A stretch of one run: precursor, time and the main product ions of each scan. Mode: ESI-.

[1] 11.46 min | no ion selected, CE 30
887.454 166
819.156 111
655.454 111
622.653 111
588.937 111
563.664 111
558.923 111
486.058 111
396.854 111
341.114 111
265.222 111
238.928 111
217.485 111
216.999 111
215.913 111
210.958 111
207.104 111
197.118 111
185.098 111
174.999 154
168.044 111
160.969 111
156.979 324
151.010 111
142.119 111
141.025 166
137.427 111
131.000 111
127.001 111
125.061 111
112.986 500
104.946 111
102.955 222
95.123 111
92.014 111
59.016 999

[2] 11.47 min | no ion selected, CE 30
296.878 89
284.838 89
273.205 89
228.961 89
216.999 178
202.993 134
184.114 134
182.109 89
180.968 89
174.991 178
174.021 89
173.015 134
170.947 134
158.921 89
156.985 294
149.064 89
142.081 89
141.021 134
135.553 89
130.990 89
129.975 178
126.996 178
119.942 89
119.031 89
112.987 357
111.043 89
110.096 89
105.014 89
104.952 134
102.954 312
100.926 89
97.278 89
96.962 89
92.922 89
59.014 999
55.740 89

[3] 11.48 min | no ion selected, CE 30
751.961 69
750.710 69
586.755 69
471.113 69
413.019 69
385.161 69
310.213 69
305.116 69
254.936 69
252.840 69
238.946 103
217.004 207
188.975 69
187.999 69
184.301 34
184.108 69
182.318 34
180.696 34
179.530 34
179.054 69
178.673 34
175.010 148
173.006 138
170.510 69
156.985 103
146.967 69
134.962 69
134.015 69
129.977 103
127.004 103
112.989 351
102.950 172
97.053 69
93.043 103
74.133 69
59.013 999

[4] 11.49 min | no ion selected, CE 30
558.876 122
473.146 122
428.240 122
410.905 122
341.120 122
307.079 122
292.963 122
284.036 122
283.652 122
278.893 122
258.869 122
255.590 122
217.000 183
184.095 122
176.818 122
174.993 122
173.010 304
166.997 122
165.278 122
160.974 122
157.024 122
141.014 244
139.112 122
130.786 122
128.960 183
127.003 244
121.022 122
112.989 365
104.942 122
102.961 599
101.029 183
97.766 122
91.029 122
87.045 122
78.954 183
59.013 999

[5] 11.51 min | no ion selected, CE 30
622.749 95
557.822 95
484.794 95
445.882 95
366.911 95
307.011 95
304.197 95
264.870 95
240.106 95
238.928 95
228.165 95
226.492 95
216.992 143
202.984 143
183.017 143
174.983 143
173.029 142
169.006 95
168.106 95
159.001 95
157.033 143
156.985 95
156.099 143
141.017 143
134.047 95
129.977 143
127.003 190
120.941 95
119.017 190
112.985 380
103.003 95
102.956 428
92.919 95
67.735 95
59.014 999
55.619 95

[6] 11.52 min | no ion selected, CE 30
341.111 158
271.834 105
263.778 105
263.207 105
255.863 105
253.158 105
199.112 105
184.538 105
183.261 105
183.099 210
180.956 105
178.881 105
175.010 105
168.282 105
156.974 263
155.119 105
149.638 105
141.387 105
139.115 210
137.933 105
130.316 105
119.087 105
119.045 105
118.969 105
112.990 315
104.949 105
102.958 368
100.036 105
98.983 105
98.011 158
93.109 105
92.935 158
60.012 105
59.634 105
59.013 999
52.450 105

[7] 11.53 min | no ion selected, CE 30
630.590 140
346.909 93
341.110 93
319.925 93
316.911 93
315.062 93
304.873 93
294.158 93
270.081 93
218.029 93
216.999 93
208.831 93
202.995 93
194.943 93
184.430 93
183.150 93
179.059 93
174.993 93
161.638 93
156.990 168
142.978 93
139.115 327
130.950 93
129.981 187
129.095 93
119.029 140
112.986 467
111.076 93
102.951 187
100.932 93
92.932 93
89.028 93
74.746 93
64.590 93
59.012 999
57.726 93

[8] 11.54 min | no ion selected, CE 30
432.771 222
422.924 222
400.281 222
322.868 222
256.919 222
228.903 222
224.042 222
217.014 333
181.096 222
179.052 444
178.673 222
174.980 333
172.998 222
158.994 444
156.985 333
149.847 222
143.973 222
141.002 227
139.119 555
136.600 222
129.990 222
126.997 668
119.038 222
116.763 222
112.986 999
111.082 222
103.593 222
102.964 333
101.021 222
96.959 222
94.919 222
89.028 222
86.988 222
78.958 222
65.093 222
59.018 888

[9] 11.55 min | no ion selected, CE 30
560.825 154
526.797 154
521.175 154
322.898 154
294.643 154
287.298 154
280.091 154
272.676 154
267.374 154
241.158 154
217.012 379
201.121 154
190.577 77
187.248 77
185.293 77
184.422 77
183.103 154
182.447 77
179.504 77
173.311 154
170.096 154
160.969 154
141.021 307
139.117 384
127.082 154
112.988 845
111.070 230
109.057 154
104.954 307
102.957 384
101.034 154
96.965 154
94.941 154
94.913 154
59.044 154
59.015 999

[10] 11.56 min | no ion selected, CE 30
423.247 107
398.819 161
282.031 107
274.974 107
270.055 107
261.359 107
206.829 107
202.991 107
198.085 107
183.103 107
179.050 107
171.020 107
162.987 107
158.913 107
157.001 107
153.081 107
141.021 214
139.115 375
138.641 107
131.410 107
129.089 107
127.999 107
127.001 361
122.003 107
119.949 107
119.036 214
116.975 107
112.987 321
102.953 214
99.033 107
91.004 107
89.028 161
80.509 107
79.395 107
60.014 107
59.015 999

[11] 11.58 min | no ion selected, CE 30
287.014 91
256.193 91
253.460 91
249.059 91
248.959 91
229.143 91
223.089 91
216.997 227
214.374 91
200.905 91
193.084 91
179.046 136
170.957 91
168.036 91
166.126 91
156.992 136
141.014 91
139.114 136
132.982 91
130.156 91
126.996 182
122.042 91
120.033 91
119.027 91
117.875 91
112.985 272
103.044 91
102.956 409
100.081 91
97.053 91
94.783 91
86.062 182
86.021 91
61.988 136
59.378 136
59.013 999

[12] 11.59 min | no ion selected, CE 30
928.924 113
879.838 113
480.678 113
407.928 113
374.805 113
298.956 113
272.980 113
254.789 113
235.151 113
229.796 113
227.581 113
226.082 113
217.005 113
206.005 113
183.094 113
178.957 113
173.015 113
172.832 113
170.663 57
156.979 283
156.116 113
151.100 113
149.875 113
146.959 113
139.100 113
138.062 113
129.977 257
128.416 113
127.005 113
120.290 113
112.982 396
102.967 170
90.982 226
72.035 113
59.015 999
50.996 113

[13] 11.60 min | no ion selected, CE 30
425.932 143
312.878 143
296.140 143
281.067 143
248.954 143
231.134 143
216.997 214
215.122 143
202.986 143
194.982 143
193.088 143
190.625 143
178.965 143
173.876 143
173.019 143
170.084 143
159.953 143
159.898 214
157.144 143
156.985 143
152.060 143
141.021 143
139.112 143
130.954 143
126.999 428
119.035 143
112.991 642
111.079 143
104.955 143
102.952 357
96.277 143
96.053 143
96.022 143
94.928 143
90.984 214
59.014 999

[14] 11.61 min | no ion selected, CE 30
968.682 71
760.842 71
671.951 71
663.843 71
569.733 71
497.242 71
382.850 71
350.991 71
319.930 71
260.878 71
249.059 71
216.453 71
199.130 71
183.103 71
179.063 71
178.958 107
173.013 107
158.945 71
146.966 71
141.012 178
140.472 71
139.104 71
138.078 71
129.976 71
127.005 71
125.097 71
119.038 107
112.986 143
111.036 71
102.956 178
91.038 71
87.036 71
60.855 71
59.014 999
53.646 71
52.285 71

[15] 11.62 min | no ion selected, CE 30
410.899 125
408.020 125
384.939 125
358.232 125
341.125 125
262.236 125
253.021 125
205.001 125
195.004 125
190.048 250
179.968 125
173.019 125
170.949 125
156.977 187
151.438 125
143.957 125
141.017 187
139.112 125
132.474 125
131.833 125
130.269 125
129.977 187
129.651 125
128.959 125
126.990 187
112.984 500
111.300 125
110.036 125
103.077 125
102.952 403
96.978 125
94.928 125
91.032 125
80.967 125
60.862 125
59.015 999

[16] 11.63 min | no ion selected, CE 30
887.921 150
238.923 150
200.303 100
199.564 100
190.061 100
188.969 100
180.973 100
176.413 100
175.001 100
173.031 100
172.078 100
168.982 100
159.277 100
154.123 100
152.200 100
150.053 100
148.021 100
143.992 100
143.031 100
141.010 200
129.973 100
126.997 150
122.957 100
119.035 100
115.070 100
114.052 100
112.986 549
102.959 300
97.075 100
87.053 100
86.051 100
81.182 100
61.273 100
59.329 100
59.014 999
54.088 100

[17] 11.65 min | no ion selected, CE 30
991.681 97
816.659 64
809.646 64
782.268 64
606.124 64
601.312 64
558.860 64
528.849 97
484.856 64
376.075 64
287.869 64
277.915 64
258.038 64
249.083 64
217.028 64
205.169 64
190.058 161
188.975 64
179.114 64
174.993 64
160.980 97
156.985 129
141.014 129
138.082 64
129.976 129
126.995 129
116.969 64
113.029 64
112.992 193
110.060 64
102.956 193
92.927 97
91.035 161
89.019 64
84.046 64
59.015 999

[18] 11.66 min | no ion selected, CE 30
865.256 75
826.659 75
578.873 75
378.574 75
338.418 75
310.929 75
281.780 75
272.849 75
249.059 75
240.130 75
228.904 112
201.081 75
193.683 75
190.048 112
188.970 75
186.481 75
174.995 112
156.996 75
156.969 75
149.026 75
141.696 75
141.021 112
126.997 262
125.097 75
119.038 112
118.935 75
113.988 75
113.491 75
113.066 75
112.983 412
107.566 75
102.955 205
94.928 75
78.950 112
59.013 999
58.985 75

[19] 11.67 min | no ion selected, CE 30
800.739 125
720.819 125
694.694 125
504.839 125
466.748 125
376.174 125
346.073 125
345.219 125
344.824 125
324.935 125
306.963 125
288.089 125
223.008 125
202.991 250
191.058 125
190.053 312
172.970 125
170.080 125
158.925 125
156.981 250
150.931 125
146.970 125
142.970 125
141.420 125
141.017 125
132.993 125
120.075 125
112.989 812
105.014 125
102.955 437
99.005 125
98.315 125
92.931 187
91.046 125
90.983 187
59.012 999

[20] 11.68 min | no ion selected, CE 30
505.980 133
502.941 133
424.743 133
406.968 200
360.956 133
311.169 133
305.027 133
290.959 133
272.959 133
265.036 133
264.278 133
257.733 200
249.064 133
239.148 133
223.046 133
217.921 133
202.982 133
194.996 133
190.061 133
162.889 133
158.925 133
156.116 133
141.021 133
129.979 133
126.994 266
116.134 133
116.038 133
112.987 432
111.074 200
102.960 466
99.033 133
94.929 200
89.997 133
86.062 133
83.810 133
59.016 999

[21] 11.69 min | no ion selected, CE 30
912.786 158
818.785 105
817.888 105
571.936 105
411.965 105
337.296 105
331.019 105
280.234 105
266.214 105
250.863 105
239.949 105
222.947 105
217.007 260
202.987 105
197.670 105
193.926 105
191.124 105
174.991 158
171.679 105
164.053 105
162.036 105
143.017 158
142.815 105
141.015 237
139.100 105
130.001 105
126.995 264
112.985 526
112.148 105
103.048 105
102.954 315
86.057 105
85.332 105
70.990 105
68.996 105
59.016 999

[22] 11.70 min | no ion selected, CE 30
912.126 160
774.781 160
756.995 160
628.048 160
615.587 160
479.116 160
454.839 160
407.119 160
367.901 160
341.115 160
296.909 160
289.927 160
248.964 160
230.964 160
218.585 160
217.007 319
207.816 160
191.418 160
191.142 160
174.138 160
173.408 160
168.065 160
158.115 160
156.981 160
143.035 160
141.029 160
139.112 160
138.097 160
131.320 160
129.983 160
112.994 239
102.952 380
92.941 160
89.028 160
87.048 160
59.011 999

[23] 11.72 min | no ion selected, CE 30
863.764 95
774.595 95
754.804 95
747.964 95
666.750 95
617.753 95
591.873 95
541.663 95
455.030 95
374.836 95
371.156 95
370.616 95
224.259 95
206.903 95
197.073 95
190.052 95
188.991 95
180.973 143
174.976 95
173.018 143
166.167 95
161.997 95
159.037 95
156.990 266
141.017 202
128.042 95
125.047 95
112.984 619
104.968 95
104.190 95
102.952 238
96.967 143
82.187 95
79.955 95
60.019 95
59.010 999

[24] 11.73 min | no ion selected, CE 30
772.653 85
729.938 85
514.947 85
435.645 85
412.752 85
398.743 85
382.919 85
342.022 85
341.097 85
272.096 85
249.084 85
244.190 85
217.009 128
203.000 85
194.769 85
182.592 43
181.523 43
179.050 171
175.001 85
174.779 85
174.695 43
156.985 85
146.968 171
141.015 128
138.260 85
127.126 85
126.997 256
119.038 85
112.999 85
102.964 128
97.178 85
92.929 85
89.026 85
78.958 85
70.521 85
59.013 999

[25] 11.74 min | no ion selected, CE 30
311.678 166
308.932 166
292.036 166
268.588 166
246.877 166
228.155 166
225.087 166
207.177 166
203.995 166
203.009 166
188.965 166
180.968 250
175.001 166
172.998 166
156.981 166
152.043 166
141.013 625
139.092 166
129.969 250
127.003 311
116.980 250
114.700 166
114.502 166
112.990 500
111.009 166
104.258 166
102.961 166
93.145 166
92.935 166
89.021 250
84.051 250
79.590 166
75.912 166
69.894 166
63.972 166
59.014 999

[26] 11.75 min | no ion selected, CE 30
762.320 80
609.873 80
371.998 80
291.153 80
264.969 80
260.089 80
252.946 80
249.069 80
238.933 80
226.106 80
223.108 80
216.995 160
207.003 80
202.979 120
174.993 80
173.004 120
172.819 80
172.249 40
168.722 40
154.079 80
142.047 80
141.017 320
139.011 80
137.007 80
132.989 80
127.004 120
116.973 120
112.983 559
104.945 120
102.956 320
94.921 120
91.038 120
87.057 80
59.014 999
56.028 80
55.081 80

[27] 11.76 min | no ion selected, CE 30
972.836 80
859.280 80
836.691 80
757.276 80
666.669 80
586.865 80
477.175 80
470.648 80
460.855 80
385.086 80
316.093 80
298.880 80
266.572 80
265.976 80
250.964 80
202.995 80
180.981 80
175.001 80
165.428 40
164.435 40
159.005 80
156.985 80
141.020 160
137.516 40
128.955 80
126.997 200
119.036 120
112.977 320
104.960 120
102.952 351
96.909 80
94.924 120
91.007 80
90.341 80
86.666 80
59.012 999

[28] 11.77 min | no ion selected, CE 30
495.150 95
392.861 95
340.212 95
312.705 95
298.868 95
270.472 95
270.054 95
252.971 95
249.069 95
243.418 95
238.072 95
223.084 95
217.013 95
213.113 95
183.133 95
182.970 95
179.041 95
168.982 95
157.015 190
150.006 95
143.992 95
141.025 95
131.008 95
127.025 95
126.997 96
125.054 95
115.050 95
112.982 523
111.079 95
108.034 95
102.955 257
94.229 95
78.955 95
77.953 95
64.300 95
59.013 999

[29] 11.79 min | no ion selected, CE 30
382.856 122
381.778 122
376.009 122
375.007 122
368.231 122
293.136 122
246.987 122
238.904 122
238.762 122
224.113 183
220.361 122
217.010 304
184.275 122
174.993 183
173.011 122
165.008 122
158.095 122
157.139 122
156.985 122
142.986 122
142.013 122
141.014 304
129.968 244
129.265 122
127.001 244
119.043 183
112.986 974
104.955 122
102.958 426
94.921 183
89.031 183
79.166 122
78.960 183
70.700 122
66.466 122
59.014 999

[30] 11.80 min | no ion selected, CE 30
263.006 100
256.127 100
246.877 100
241.163 100
201.985 100
198.106 100
188.004 100
184.116 100
180.981 100
174.966 150
173.015 100
170.026 100
168.097 100
160.973 100
159.469 100
158.147 150
157.115 100
145.949 100
144.757 100
143.114 100
141.019 300
129.633 100
127.001 100
119.031 200
112.982 450
104.962 200
102.967 200
94.924 200
91.053 100
88.042 100
87.012 100
86.069 100
84.046 100
61.778 100
61.576 100
59.013 999

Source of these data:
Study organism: Drosophila melanogaster
Mass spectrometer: Waters Xevo QTofMS
Run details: age: 7 days; organism: Drosophila melanogaster; genotype: wild-type; sex: male; strain: w1118
Project: Metabolomic analysis of lipt2 mutants in drosophila melanogaster
